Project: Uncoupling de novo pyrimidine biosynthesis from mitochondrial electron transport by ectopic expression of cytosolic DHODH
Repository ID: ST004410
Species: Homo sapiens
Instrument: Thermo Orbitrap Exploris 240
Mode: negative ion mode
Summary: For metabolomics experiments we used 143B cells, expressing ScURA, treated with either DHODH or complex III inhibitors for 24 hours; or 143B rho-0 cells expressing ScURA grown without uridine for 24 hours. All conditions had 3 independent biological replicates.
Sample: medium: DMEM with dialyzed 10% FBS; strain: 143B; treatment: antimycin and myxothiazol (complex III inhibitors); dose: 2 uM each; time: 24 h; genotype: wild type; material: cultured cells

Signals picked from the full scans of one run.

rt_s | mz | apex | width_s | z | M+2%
72 | 873.669 | 1.3e5 | 5 | - | -
73 | 311.169 | 1.7e6 | 16 | - | -
73 | 281.249 | 1.0e6 | 16 | - | -
73 | 60.999 | 7.0e5 | 4 | - | -
73 | 819.558 | 3.3e5 | 13 | - | -
73 | 509.288 | 2.4e5 | 12 | - | -
73 | 521.241 | 1.8e5 | 11 | - | -
73 | 61.001 | 1.5e5 | 6 | - | -
73 | 102.064 | 9.7e4 | 6 | - | -
74 | 297.153 | 1.1e6 | 10 | 1 | -
74 | 325.184 | 9.8e5 | 15 | 1 | -
74 | 60.987 | 5.6e5 | 21 | - | -
74 | 251.148 | 2.9e5 | 11 | - | -
74 | 277.144 | 2.8e5 | 10 | - | -
75 | 265.148 | 8.4e5 | 11 | - | -
75 | 253.217 | 5.8e5 | 12 | 1 | -
75 | 297.243 | 3.2e5 | 15 | - | -
75 | 271.228 | 2.6e5 | 13 | - | -
75 | 502.183 | 2.1e5 | 11 | - | -
75 | 171.066 | 1.4e5 | 13 | - | -
76 | 309.170 | 1.1e6 | 9 | 1 | -
76 | 528.273 | 7.6e5 | 17 | - | -
76 | 248.080 | 6.8e5 | 9 | - | -
76 | 551.260 | 5.3e5 | 12 | - | -
76 | 537.245 | 4.8e5 | 8 | - | -
76 | 291.160 | 4.8e5 | 11 | - | -
76 | 312.172 | 4.0e5 | 12 | - | -
76 | 294.982 | 3.9e5 | 9 | - | -
76 | 279.160 | 3.7e5 | 9 | - | -
76 | 209.085 | 3.7e5 | 9 | - | -
76 | 195.139 | 3.3e5 | 13 | - | -
76 | 451.306 | 2.9e5 | 17 | - | -
76 | 221.155 | 2.6e5 | 17 | - | -
76 | 238.072 | 2.0e5 | 12 | - | -
76 | 100.986 | 1.5e5 | 20 | - | -
76 | 231.175 | 1.4e5 | 6 | - | -
76 | 353.199 | 1.4e5 | 8 | - | -
77 | 250.145 | 1.7e6 | 13 | - | -
77 | 227.202 | 1.6e6 | 15 | 1 | -
77 | 251.096 | 4.5e5 | 7 | - | -
77 | 218.986 | 4.0e5 | 7 | - | -
77 | 213.186 | 2.6e5 | 18 | - | -
77 | 523.229 | 2.2e5 | 11 | - | -
77 | 282.252 | 2.1e5 | 14 | - | -
77 | 388.155 | 1.8e5 | 9 | - | -
77 | 307.191 | 1.2e5 | 7 | - | -
78 | 199.170 | 1.4e6 | 9 | - | -
78 | 393.227 | 5.0e5 | 12 | - | -
78 | 236.105 | 2.4e5 | 6 | - | -
78 | 299.026 | 2.2e5 | 17 | - | -
78 | 279.233 | 1.9e5 | 17 | - | -
79 | 395.243 | 1.3e6 | 14 | 1 | -
79 | 239.129 | 6.9e5 | 10 | 1 | -
79 | 241.217 | 3.5e5 | 14 | - | -
79 | 275.165 | 3.2e5 | 11 | - | -
79 | 273.170 | 2.6e5 | 3 | - | -
79 | 303.233 | 2.2e5 | 9 | - | -
79 | 529.276 | 2.0e5 | 16 | - | -
79 | 257.139 | 1.7e5 | 5 | - | -
79 | 317.139 | 1.4e5 | 11 | - | -
79 | 244.138 | 3.7e5 | 8 | - | -
79 | 365.117 | 3.2e5 | 3 | - | -
79 | 253.144 | 3.0e5 | 14 | - | -
79 | 265.108 | 2.9e5 | 9 | - | -
79 | 185.155 | 2.6e5 | 17 | - | -
79 | 398.265 | 2.3e5 | 6 | - | -
79 | 212.979 | 2.1e5 | 7 | - | -
79 | 307.155 | 1.9e5 | 6 | - | -
79 | 243.124 | 1.2e5 | 6 | - | -
80 | 171.139 | 1.0e6 | 12 | 1 | -
80 | 269.139 | 4.9e5 | 12 | - | -
80 | 311.186 | 4.2e5 | 10 | - | -
80 | 168.989 | 4.1e5 | 7 | - | -
80 | 522.283 | 2.6e5 | 10 | - | -
80 | 501.281 | 2.6e5 | 17 | - | -
80 | 269.249 | 2.1e5 | 24 | - | -
80 | 253.123 | 1.6e5 | 7 | - | -
80 | 597.304 | 1.6e5 | 14 | - | -
80 | 241.145 | 1.5e5 | 12 | - | -
81 | 265.181 | 3.2e5 | 19 | - | -
81 | 296.259 | 2.5e5 | 9 | - | -
81 | 241.072 | 2.0e5 | 11 | - | -
81 | 327.181 | 1.8e5 | 14 | - | -
81 | 247.170 | 1.3e5 | 12 | - | -
82 | 193.052 | 2.1e6 | 5 | - | -
82 | 205.160 | 4.4e5 | 22 | - | -
82 | 211.134 | 4.2e5 | 13 | - | -
82 | 209.155 | 2.1e5 | 10 | - | -
82 | 248.582 | 1.9e5 | 13 | - | -
83 | 165.041 | 9.0e5 | 4 | - | -
83 | 239.060 | 6.1e5 | 11 | - | -
83 | 582.341 | 4.1e5 | 13 | - | -
83 | 212.075 | 2.4e5 | 11 | - | -
83 | 431.068 | 2.3e5 | 8 | - | -
83 | 199.134 | 2.1e5 | 14 | - | -
83 | 524.277 | 1.6e5 | 15 | - | -
83 | 102.064 | 1.3e5 | 9 | - | -
84 | 667.190 | 2.0e6 | 6 | 1 | -
84 | 233.155 | 1.2e6 | 16 | 1 | -
84 | 417.073 | 6.8e5 | 9 | 1 | -
84 | 162.982 | 3.3e5 | 7 | - | -
84 | 219.103 | 3.3e5 | 13 | - | -
84 | 223.028 | 2.9e5 | 15 | - | -
84 | 729.342 | 2.2e5 | 8 | - | -
84 | 498.289 | 1.8e5 | 13 | - | -
84 | 571.223 | 1.7e5 | 6 | - | -
84 | 83.273 | 1.4e5 | 5 | - | -
85 | 282.098 | 1.9e6 | 7 | 1 | -
85 | 194.045 | 1.2e6 | 7 | - | -
85 | 396.086 | 6.7e5 | 6 | - | -
85 | 163.062 | 6.3e5 | 16 | - | -
85 | 355.073 | 4.0e5 | 11 | - | -
85 | 185.118 | 3.4e5 | 9 | - | -
85 | 544.179 | 3.2e5 | 7 | - | -
85 | 211.097 | 1.6e5 | 10 | - | -
85 | 329.233 | 1.5e5 | 7 | - | -
86 | 165.041 | 1.9e6 | 8 | - | -
86 | 242.176 | 9.2e5 | 7 | - | -
86 | 500.278 | 6.7e5 | 18 | - | -
86 | 74.007 | 4.2e5 | 7 | - | -
86 | 689.172 | 3.7e5 | 7 | - | -
86 | 166.040 | 3.5e5 | 5 | - | -
86 | 221.118 | 2.4e5 | 7 | - | -
86 | 312.254 | 2.1e5 | 14 | - | -
86 | 528.294 | 2.0e5 | 9 | - | -
87 | 339.180 | 9.4e5 | 11 | - | -
87 | 143.108 | 6.9e5 | 7 | - | -
87 | 223.134 | 3.4e5 | 7 | - | -
87 | 243.171 | 3.4e5 | 6 | - | -
87 | 556.325 | 2.5e5 | 16 | - | -
87 | 389.127 | 1.9e5 | 6 | - | -
87 | 225.080 | 1.7e5 | 6 | - | -
87 | 395.065 | 1.6e5 | 9 | - | -
87 | 201.113 | 1.4e5 | 10 | - | -
88 | 673.280 | 2.7e5 | 7 | - | -
88 | 554.309 | 2.1e5 | 8 | - | -
88 | 328.249 | 1.8e5 | 6 | - | -
89 | 237.113 | 2.8e5 | 10 | - | -
89 | 213.150 | 2.4e5 | 16 | - | -
91 | 171.103 | 1.4e6 | 8 | - | -
91 | 228.160 | 5.7e5 | 6 | - | -
91 | 194.082 | 3.4e5 | 9 | - | -
91 | 199.098 | 1.9e5 | 13 | - | -
91 | 153.151 | 9.8e4 | 7 | - | -
92 | 229.156 | 6.5e5 | 6 | - | -
92 | 187.007 | 3.9e5 | 7 | - | -
92 | 295.093 | 2.9e5 | 5 | - | -
92 | 105.038 | 2.1e5 | 6 | - | -
93 | 309.171 | 7.9e5 | 5 | - | -
93 | 89.043 | 5.0e5 | 9 | - | -
93 | 115.076 | 4.3e5 | 4 | - | -
93 | 157.087 | 3.2e5 | 7 | - | -
93 | 183.103 | 3.0e5 | 9 | - | -
93 | 143.071 | 2.3e5 | 31 | - | -
93 | 169.087 | 2.2e5 | 6 | - | -
93 | 200.129 | 1.7e5 | 6 | - | -
94 | 190.054 | 1.9e6 | 3 | - | -
94 | 202.108 | 1.9e6 | 3 | - | -
94 | 283.119 | 1.3e6 | 4 | - | -
94 | 115.040 | 8.8e5 | 14 | - | -
94 | 192.067 | 8.6e5 | 3 | - | -
94 | 231.135 | 5.0e5 | 6 | - | -
94 | 188.093 | 4.8e5 | 4 | - | -
94 | 187.098 | 3.7e5 | 7 | - | -
94 | 155.071 | 2.7e5 | 7 | - | -
95 | 176.039 | 3.1e5 | 5 | - | -
95 | 171.066 | 2.3e5 | 8 | - | -
95 | 131.071 | 2.3e5 | 7 | - | -
96 | 226.863 | 5.2e5 | 19 | - | -
96 | 169.098 | 3.1e5 | 11 | - | -
96 | 228.127 | 2.5e5 | 7 | - | -
96 | 102.056 | 2.0e5 | 20 | - | -
96 | 114.020 | 1.9e5 | 7 | - | -
97 | 307.112 | 1.9e6 | 7 | 1 | -
97 | 87.045 | 2.9e5 | 13 | - | -
98 | 116.929 | 1.1e6 | 5 | - | -
98 | 178.903 | 2.5e5 | 8 | - | -
99 | 255.237 | 2.2e5 | 8 | - | -
100 | 174.957 | 4.2e5 | 12 | - | -
101 | 121.029 | 2.4e5 | 18 | - | -
101 | 297.243 | 1.7e5 | 8 | - | -
102 | 429.191 | 4.3e5 | 7 | - | -
102 | 375.030 | 4.1e5 | 7 | - | -
102 | 352.040 | 2.5e5 | 14 | - | -
103 | 88.040 | 4.6e5 | 8 | - | -
103 | 259.120 | 3.2e5 | 13 | - | -
103 | 100.986 | 2.7e5 | 44 | - | -
103 | 564.136 | 1.6e5 | 9 | - | -
104 | 60.986 | 7.5e5 | 7 | - | -
104 | 316.080 | 2.0e5 | 7 | - | -
104 | 594.141 | 1.6e5 | 8 | - | -
105 | 281.099 | 1.2e6 | 9 | - | -
105 | 262.067 | 3.5e5 | 16 | - | -
105 | 240.085 | 9.2e5 | 12 | - | -
105 | 459.195 | 2.9e5 | 9 | - | -
105 | 162.960 | 1.7e5 | 7 | - | -
105 | 185.155 | 1.6e5 | 6 | - | -
105 | 128.035 | 1.4e5 | 18 | - | -
106 | 303.081 | 2.0e5 | 8 | - | -
107 | 116.928 | 1.6e5 | 8 | - | -
107 | 281.161 | 1.5e5 | 19 | - | -
108 | 91.022 | 1.3e6 | 29 | - | -
108 | 283.259 | 1.7e5 | 6 | - | -
111 | 60.999 | 5.1e5 | 7 | - | -
111 | 178.903 | 1.9e5 | 7 | - | -
111 | 82.030 | 1.1e5 | 7 | - | -
114 | 312.011 | 2.7e5 | 17 | - | -
115 | 115.004 | 2.4e5 | 14 | - | -
115 | 170.997 | 2.1e5 | 10 | - | -
116 | 162.960 | 2.6e5 | 22 | - | -
117 | 60.986 | 6.2e5 | 5 | - | -
117 | 206.047 | 3.4e5 | 43 | - | -
117 | 157.087 | 2.0e5 | 14 | - | -
118 | 61.006 | 2.3e5 | 15 | - | -
118 | 103.999 | 2.0e5 | 9 | - | -
118 | 96.009 | 1.6e5 | 7 | - | -
120 | 185.118 | 2.0e5 | 7 | - | -
120 | 143.108 | 1.6e5 | 5 | - | -
120 | 60.987 | 5.8e5 | 7 | - | -
120 | 188.939 | 2.6e5 | 19 | - | -
120 | 168.050 | 2.1e5 | 16 | - | -
120 | 76.013 | 1.4e5 | 11 | - | -
122 | 226.864 | 4.4e5 | 26 | - | -
122 | 228.932 | 3.2e5 | 17 | - | -
122 | 255.237 | 2.0e5 | 12 | - | -
123 | 61.000 | 6.1e5 | 12 | - | -
125 | 60.981 | 2.1e5 | 38 | - | -
126 | 290.029 | 2.2e5 | 22 | - | -
127 | 129.056 | 4.4e5 | 15 | - | -
128 | 60.986 | 5.5e5 | 18 | - | -
128 | 140.978 | 1.2e5 | 10 | - | -
130 | 100.946 | 2.5e5 | 5 | - | -
131 | 98.949 | 8.5e5 | 6 | - | -
132 | 75.011 | 1.7e5 | 8 | - | -
133 | 293.176 | 3.8e5 | 23 | - | -
133 | 80.965 | 2.9e5 | 12 | - | -
133 | 199.000 | 2.7e5 | 6 | - | -
134 | 486.188 | 2.7e5 | 34 | - | -
135 | 235.121 | 3.3e5 | 19 | - | -
135 | 169.098 | 2.3e5 | 8 | - | -
135 | 108.996 | 1.9e5 | 7 | - | -
135 | 102.064 | 1.7e5 | 38 | - | -
136 | 205.160 | 2.1e5 | 30 | - | -
136 | 143.071 | 1.4e5 | 4 | - | -
137 | 257.240 | 2.9e5 | 22 | - | -
137 | 221.155 | 2.1e5 | 15 | - | -
138 | 162.903 | 1.6e5 | 7 | - | -
139 | 339.199 | 2.3e5 | 8 | - | -
139 | 311.169 | 1.7e5 | 25 | - | -
139 | 93.035 | 9.1e4 | 8 | - | -
140 | 60.999 | 6.5e5 | 11 | - | -
140 | 241.217 | 2.1e5 | 19 | - | -
141 | 115.040 | 1.4e6 | 11 | - | -
141 | 115.004 | 2.8e5 | 25 | - | -
141 | 162.982 | 1.4e5 | 8 | - | -
142 | 297.243 | 3.3e5 | 5 | - | -
142 | 325.184 | 2.7e5 | 16 | - | -
142 | 154.087 | 2.1e5 | 9 | - | -
142 | 143.108 | 2.0e5 | 17 | - | -
142 | 185.082 | 1.5e5 | 8 | - | -
143 | 121.029 | 8.1e5 | 3 | - | -
143 | 375.030 | 6.0e5 | 6 | - | -
143 | 239.140 | 4.7e5 | 22 | - | -
143 | 426.285 | 4.7e5 | 17 | - | -
143 | 564.137 | 4.1e5 | 4 | - | -
144 | 513.154 | 1.5e6 | 3 | - | -
144 | 231.135 | 9.8e5 | 4 | - | -
144 | 176.021 | 8.9e5 | 4 | - | -
144 | 187.109 | 8.0e5 | 4 | - | -
144 | 188.093 | 7.9e5 | 3 | - | -
144 | 352.040 | 7.5e5 | 3 | - | -
144 | 186.113 | 6.1e5 | 3 | - | -
144 | 134.047 | 5.3e5 | 6 | - | -
144 | 129.056 | 5.3e5 | 6 | - | -
144 | 226.862 | 4.9e5 | 37 | - | -
144 | 224.165 | 4.3e5 | 5 | - | -
145 | 176.039 | 1.5e6 | 4 | - | -
145 | 376.133 | 6.7e5 | 6 | 1 | -
145 | 87.045 | 6.6e5 | 5 | - | -
146 | 226.552 | 1.4e6 | 6 | - | -
146 | 85.029 | 4.6e5 | 8 | - | -
146 | 252.088 | 3.3e5 | 7 | - | -
147 | 258.146 | 2.4e5 | 15 | - | -
147 | 476.092 | 2.4e5 | 5 | - | -
147 | 178.903 | 1.7e5 | 7 | - | -
148 | 217.119 | 5.6e5 | 10 | - | -
148 | 206.047 | 2.3e5 | 20 | - | -
149 | 137.036 | 3.8e5 | 4 | - | -
149 | 166.051 | 2.7e5 | 11 | - | -
149 | 228.932 | 1.6e5 | 8 | - | -
151 | 122.025 | 9.1e5 | 9 | - | -
151 | 122.968 | 1.5e5 | 14 | - | -
152 | 165.041 | 1.8e5 | 34 | - | -
153 | 192.033 | 4.7e5 | 8 | - | -
153 | 157.087 | 1.7e5 | 22 | - | -
154 | 185.118 | 2.0e5 | 25 | - | -
155 | 204.067 | 1.9e5 | 10 | - | -
156 | 169.098 | 2.2e5 | 17 | - | -
157 | 115.004 | 1.6e5 | 9 | - | -
159 | 60.981 | 2.7e5 | 21 | - | -
159 | 252.088 | 2.1e5 | 14 | - | -
159 | 307.112 | 1.7e5 | 7 | - | -
161 | 60.986 | 5.6e5 | 6 | - | -
161 | 100.986 | 2.4e5 | 20 | - | -
161 | 244.130 | 1.8e5 | 19 | - | -
161 | 241.217 | 1.7e5 | 21 | - | -
161 | 61.017 | 1.6e5 | 13 | - | -
162 | 318.028 | 4.2e5 | 8 | - | -
162 | 235.121 | 1.7e5 | 18 | - | -
162 | 116.928 | 1.5e5 | 13 | - | -
163 | 325.184 | 2.4e5 | 10 | - | -
164 | 670.283 | 1.8e5 | 20 | - | -
164 | 241.089 | 1.6e5 | 9 | - | -
165 | 102.056 | 1.6e5 | 6 | - | -
166 | 429.191 | 7.4e5 | 20 | - | -
166 | 60.987 | 6.0e5 | 7 | - | -
166 | 255.237 | 1.9e5 | 8 | - | -
167 | 281.099 | 1.2e6 | 29 | - | -
167 | 88.040 | 7.3e5 | 20 | - | -
167 | 439.219 | 4.6e5 | 13 | - | -
167 | 700.288 | 2.6e5 | 18 | - | -
167 | 219.101 | 1.5e5 | 17 | - | -
168 | 459.195 | 2.1e6 | 19 | 1 | -
168 | 60.987 | 6.4e5 | 8 | - | -
168 | 61.006 | 2.6e5 | 27 | - | -
168 | 338.062 | 1.8e5 | 7 | - | -
169 | 481.177 | 3.5e5 | 21 | - | -
170 | 303.081 | 3.8e5 | 23 | - | -
170 | 61.002 | 2.2e5 | 20 | - | -
170 | 445.199 | 2.1e5 | 20 | - | -
170 | 282.102 | 1.7e5 | 8 | - | -
170 | 256.059 | 1.7e5 | 8 | - | -
171 | 89.043 | 1.7e5 | 19 | - | -
171 | 157.087 | 1.3e5 | 13 | - | -
172 | 522.220 | 5.0e5 | 10 | - | -
172 | 544.202 | 2.5e5 | 16 | - | -
172 | 111.020 | 1.5e5 | 8 | - | -
174 | 259.120 | 1.1e6 | 21 | 1 | -
174 | 218.096 | 3.5e5 | 12 | - | -
174 | 220.110 | 2.0e5 | 14 | - | -
175 | 240.085 | 1.7e6 | 24 | - | -
175 | 330.086 | 2.8e5 | 6 | - | -
175 | 257.240 | 2.0e5 | 16 | - | -
175 | 103.999 | 2.0e5 | 10 | - | -
176 | 110.976 | 4.4e5 | 9 | - | -
176 | 131.071 | 2.1e5 | 10 | - | -
176 | 311.169 | 1.9e5 | 13 | - | -
176 | 262.067 | 5.5e5 | 15 | - | -
176 | 220.107 | 5.3e5 | 20 | - | -
176 | 235.121 | 2.3e5 | 7 | - | -
176 | 269.248 | 1.9e5 | 7 | - | -
176 | 238.128 | 1.5e5 | 11 | - | -
177 | 316.080 | 2.8e5 | 25 | - | -
177 | 130.051 | 2.0e5 | 25 | - | -
178 | 456.234 | 2.2e5 | 34 | - | -
178 | 241.089 | 1.7e5 | 13 | - | -
178 | 168.050 | 1.5e5 | 15 | - | -
179 | 325.184 | 1.8e5 | 7 | - | -
180 | 96.970 | 4.5e5 | 41 | - | -
180 | 303.110 | 3.3e5 | 10 | - | -
180 | 325.092 | 1.8e5 | 15 | - | -
181 | 143.071 | 1.2e5 | 5 | - | -
182 | 190.072 | 4.7e5 | 21 | - | -
183 | 170.997 | 1.5e5 | 10 | - | -
183 | 102.056 | 1.4e5 | 18 | - | -
183 | 219.102 | 1.4e5 | 12 | - | -
184 | 592.194 | 2.3e5 | 13 | - | -
184 | 169.098 | 1.0e5 | 8 | - | -
186 | 166.994 | 2.1e5 | 12 | - | -
187 | 228.127 | 8.1e5 | 27 | - | -
187 | 269.249 | 1.3e5 | 13 | - | -
188 | 128.035 | 1.4e6 | 6 | - | -
188 | 61.000 | 6.0e5 | 14 | - | -
188 | 203.104 | 2.3e5 | 24 | - | -
189 | 60.986 | 6.2e5 | 8 | - | -
189 | 103.999 | 1.1e5 | 6 | - | -
190 | 199.000 | 2.8e5 | 27 | - | -
190 | 206.047 | 2.7e5 | 20 | - | -
190 | 160.061 | 2.1e5 | 21 | - | -
190 | 229.130 | 1.7e5 | 17 | - | -
191 | 373.083 | 3.7e5 | 17 | - | -
191 | 229.134 | 2.6e5 | 30 | - | -
191 | 115.076 | 2.1e5 | 11 | - | -
192 | 241.217 | 2.1e5 | 22 | - | -
192 | 325.184 | 2.1e5 | 16 | - | -
192 | 100.986 | 1.9e5 | 30 | - | -
192 | 178.903 | 1.8e5 | 20 | - | -
192 | 205.160 | 1.5e5 | 10 | - | -
194 | 257.240 | 2.0e5 | 25 | - | -
195 | 181.051 | 1.7e6 | 21 | 1 | -
196 | 128.997 | 2.3e5 | 35 | - | -
196 | 283.259 | 1.9e5 | 7 | - | -
197 | 90.028 | 2.2e6 | 6 | - | -
199 | 190.010 | 3.3e5 | 14 | - | -
199 | 143.108 | 1.4e5 | 20 | - | -
200 | 157.087 | 1.6e5 | 16 | - | -
201 | 60.986 | 5.2e5 | 12 | - | -
201 | 226.864 | 4.8e5 | 8 | - | -
201 | 84.009 | 2.6e5 | 26 | - | -
202 | 71.014 | 2.9e5 | 41 | - | -
